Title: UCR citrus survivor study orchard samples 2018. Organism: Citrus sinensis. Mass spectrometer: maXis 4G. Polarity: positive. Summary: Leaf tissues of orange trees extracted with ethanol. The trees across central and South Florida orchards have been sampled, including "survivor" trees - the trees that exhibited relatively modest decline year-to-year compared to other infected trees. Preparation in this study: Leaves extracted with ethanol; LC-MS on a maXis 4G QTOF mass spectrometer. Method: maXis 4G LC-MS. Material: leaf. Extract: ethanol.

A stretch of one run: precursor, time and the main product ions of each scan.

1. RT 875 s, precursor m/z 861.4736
++++ >60%: m/z 861.475
++ 5-25%: m/z 226.952 270.990 329.027 583.252 584.252 605.240 607.243
+ <5%: m/z 123.121 157.039 160.971 184.884 198.969 200.955 216.922 250.881 362.924 430.911 498.898 503.290 556.861 585.268 606.246 662.447 662.797 664.457 789.462 857.444

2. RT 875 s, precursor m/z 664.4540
++++ >60%: m/z 664.451
++ 5-25%: m/z 125.057 226.949 243.165 252.870 345.236 362.919 396.214 430.913 458.855 662.428
+ <5%: m/z 80.949 104.990 158.962 206.968 207.018 253.873 257.276 271.119 334.117 403.209 420.221 438.233 439.231 528.160 566.882 568.888 662.350

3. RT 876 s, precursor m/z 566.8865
++++ >60%: m/z 158.965 226.952 362.924
+++ 25-60%: m/z 90.976
++ 5-25%: m/z 117.960 160.030 187.065 227.941 251.128 294.940 311.307 354.033 364.209 364.947 397.217 401.953 403.021 430.831 430.904 461.219 464.075 564.574
+ <5%: m/z 161.042 279.151 296.015 310.311 406.339 564.454

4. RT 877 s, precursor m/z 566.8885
++++ >60%: m/z 226.953
+++ 25-60%: m/z 158.962 362.922
++ 5-25%: m/z 90.978 109.147 164.923 167.033 178.099 185.091 210.083 216.919 227.959 231.099 280.900 293.115 294.941 295.143 299.310 312.322 321.869 323.140 325.166 338.119 339.261 362.804 377.961 430.923 525.898

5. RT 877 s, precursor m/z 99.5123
++++ >60%: m/z 88.004 97.009
++ 5-25%: m/z 78.998 83.997 93.004 98.003
+ <5%: m/z 84.945

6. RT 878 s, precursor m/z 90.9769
++++ >60%: m/z 88.004
+++ 25-60%: m/z 79.001
++ 5-25%: m/z 77.998 83.997 84.945 89.001
+ <5%: m/z 84.996

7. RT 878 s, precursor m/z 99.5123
++++ >60%: m/z 88.004 97.010
+++ 25-60%: m/z 78.999
++ 5-25%: m/z 83.997 89.004 98.009
+ <5%: m/z 84.945 84.996 87.007 92.949 96.012 96.988 97.957

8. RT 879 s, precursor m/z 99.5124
++++ >60%: m/z 88.004 97.010
+++ 25-60%: m/z 98.007
++ 5-25%: m/z 78.998 79.996 89.001 96.009
+ <5%: m/z 83.994 87.004 92.948 93.005 94.001

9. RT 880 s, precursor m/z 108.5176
++++ >60%: m/z 87.004
+++ 25-60%: m/z 77.999 96.009
++ 5-25%: m/z 78.998 84.001 88.006 97.009 98.015 99.017 105.013
+ <5%: m/z 77.004 79.055 82.014 82.995 86.005 86.966 88.103 90.950 95.010 97.090 100.021 106.012

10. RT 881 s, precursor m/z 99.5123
++++ >60%: m/z 88.004 97.010
+++ 25-60%: m/z 87.004 96.009 98.008
++ 5-25%: m/z 76.932 79.000 79.999 82.999 84.996 88.025 89.002 90.947
+ <5%: m/z 77.999 79.017 84.948 87.084 89.941

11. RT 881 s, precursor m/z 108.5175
++++ >60%: m/z 87.004
+++ 25-60%: m/z 96.009
++ 5-25%: m/z 77.999 82.997 86.007 105.015
+ <5%: m/z 81.938 88.004 95.012 97.010 98.016 99.014 99.947

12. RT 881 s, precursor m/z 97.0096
++++ >60%: m/z 87.005
+++ 25-60%: m/z 88.003 97.010
++ 5-25%: m/z 77.998 81.959 85.007

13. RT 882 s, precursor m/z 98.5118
++++ >60%: m/z 87.004
+++ 25-60%: m/z 96.008
++ 5-25%: m/z 77.998 79.000 97.007
+ <5%: m/z 82.998

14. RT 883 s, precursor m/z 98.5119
++++ >60%: m/z 87.004 96.009
++ 5-25%: m/z 77.998 79.018 82.996 88.004 88.023 97.010
+ <5%: m/z 90.948

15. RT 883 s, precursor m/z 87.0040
++++ >60%: m/z 77.001

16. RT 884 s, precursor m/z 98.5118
++++ >60%: m/z 87.004 96.009
++ 5-25%: m/z 77.999 82.996 88.006 88.022 90.946 97.010
+ <5%: m/z 77.000 79.018 86.006 90.007 95.012

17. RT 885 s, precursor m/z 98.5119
++++ >60%: m/z 87.004 96.010
++ 5-25%: m/z 77.999 82.997 97.010
+ <5%: m/z 88.004

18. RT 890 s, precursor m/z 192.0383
++++ >60%: m/z 128.950
+++ 25-60%: m/z 84.958 146.963 149.025 160.017 172.025 185.062
++ 5-25%: m/z 110.105 127.955 129.955 130.034 131.048 131.976 143.026 149.941 152.028 158.071 159.025 161.036 163.017 167.964 168.964 169.033 181.029 183.036 186.057 190.037 192.036

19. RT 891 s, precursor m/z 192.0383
++++ >60%: m/z 128.949 192.040
+++ 25-60%: m/z 146.959 160.018 172.030 178.059 181.031 185.058
++ 5-25%: m/z 80.098 115.054 125.983 131.976 152.034 157.063 158.026 159.007 160.036 161.039 164.988 167.959 168.051 170.975 172.059 172.223 173.061 187.042 189.013 189.053

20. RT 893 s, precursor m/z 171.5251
++++ >60%: m/z 88.951 113.966 131.931 148.020 163.020
+++ 25-60%: m/z 84.961 86.019 97.968 99.005 122.970 125.984 128.060 130.009 131.049 131.976 132.001 134.981 135.035 140.003 144.061 148.976 150.017 159.034 159.973 160.020 161.033 161.993 169.957

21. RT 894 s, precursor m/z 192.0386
++++ >60%: m/z 128.952 172.028 185.059 192.039
+++ 25-60%: m/z 131.050 146.959 152.032 159.041 160.019 189.052
++ 5-25%: m/z 108.960 119.003 131.975 135.045 142.011 151.012 151.954 161.021 167.895 167.976 168.035 169.051 169.980 170.953 171.027 172.057 186.067 190.034

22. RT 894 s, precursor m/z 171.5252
++++ >60%: m/z 150.018 168.034
+++ 25-60%: m/z 108.957 125.989 131.927 131.977 132.002 139.986 146.959 148.025 152.033 159.021 160.017
++ 5-25%: m/z 84.959 88.952 90.949 113.962 116.970 128.972 140.064 145.071 155.084 162.008 165.024

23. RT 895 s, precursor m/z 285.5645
++++ >60%: m/z 229.088
+++ 25-60%: m/z 189.053 213.054 216.029 265.052 266.076 272.057 273.068 274.060 281.078 282.068 282.890
++ 5-25%: m/z 165.071 165.979 172.857 175.037 182.071 190.875 211.076 228.077 242.973 243.100 245.120 248.060 264.877 275.077 280.890 283.067

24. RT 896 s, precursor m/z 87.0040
++++ >60%: m/z 87.005
+++ 25-60%: m/z 82.001
++ 5-25%: m/z 77.000

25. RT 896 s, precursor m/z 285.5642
++++ >60%: m/z 213.055 229.084 273.068 274.061 282.073
+++ 25-60%: m/z 185.058 202.875 208.881 216.032 264.060 265.048 266.065
++ 5-25%: m/z 131.049 155.086 168.059 175.039 179.877 181.062 198.024 211.072 243.100 245.027 245.120 246.965 258.968 259.098 282.899 284.062

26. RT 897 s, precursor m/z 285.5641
++++ >60%: m/z 213.054 229.086 272.059 274.056 275.073
+++ 25-60%: m/z 263.053 266.071 273.067 281.072 282.071 282.883
++ 5-25%: m/z 153.070 155.084 173.058 175.041 182.074 185.058 208.882 211.075 214.062 226.890 238.002 243.101 246.861 264.060 264.871 265.051 283.087

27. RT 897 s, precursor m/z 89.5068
++++ >60%: m/z 87.004
++ 5-25%: m/z 77.999 81.938 86.007 88.005
+ <5%: m/z 77.001 79.942 82.996

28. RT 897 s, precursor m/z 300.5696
++++ >60%: m/z 213.056
+++ 25-60%: m/z 175.041 185.058 214.057 281.077 287.071
++ 5-25%: m/z 147.043 148.051 182.072 187.039 189.055 228.081 229.080 231.099 243.065 243.103 259.097 260.038 266.051 272.057 275.056 277.902 280.069 286.014 288.018 289.062 290.084 297.078

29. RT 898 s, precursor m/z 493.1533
++++ >60%: m/z 265.084
++ 5-25%: m/z 213.056 229.088 251.068 266.087 267.099 370.086 378.102 386.099 491.141
+ <5%: m/z 243.106 245.118 252.070 269.079 272.067 281.074 285.108 377.101 379.093 387.105

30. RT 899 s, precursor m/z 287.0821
++++ >60%: m/z 229.086 266.070 275.076
+++ 25-60%: m/z 257.063 265.051
++ 5-25%: m/z 115.057 116.061 128.062 152.063 153.067 155.084 157.066 168.056 171.043 175.040 179.049 185.059 196.052 213.054 214.058 230.085 246.863 248.059 256.046 273.066 274.055 276.080 282.077

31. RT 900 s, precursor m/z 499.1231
++++ >60%: m/z 229.086 259.096 385.094
+++ 25-60%: m/z 394.097
++ 5-25%: m/z 189.055 201.058 211.073 213.052 228.077 230.088 243.066 243.103 244.108 251.069 252.072 260.098 266.070 267.100 268.103 269.207 272.058 280.053 283.005 301.013 302.995 371.103 386.096 393.106

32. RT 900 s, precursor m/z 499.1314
++++ >60%: m/z 213.054 385.091
+++ 25-60%: m/z 229.084 259.097 394.097
++ 5-25%: m/z 131.046 155.085 175.041 185.061 189.051 205.048 214.055 217.048 228.041 228.076 229.049 243.065 243.100 251.064 260.981 267.098 268.104 370.081 371.114 377.090 384.114 386.104 395.120

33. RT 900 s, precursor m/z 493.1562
++++ >60%: m/z 265.084
++ 5-25%: m/z 175.039 213.056 229.086 251.069 266.089 267.100 378.099 379.089 386.101
+ <5%: m/z 169.067 182.078 183.079 185.061 211.076 214.060 228.077 252.068 269.083 370.087 371.104 377.095 387.102 395.119
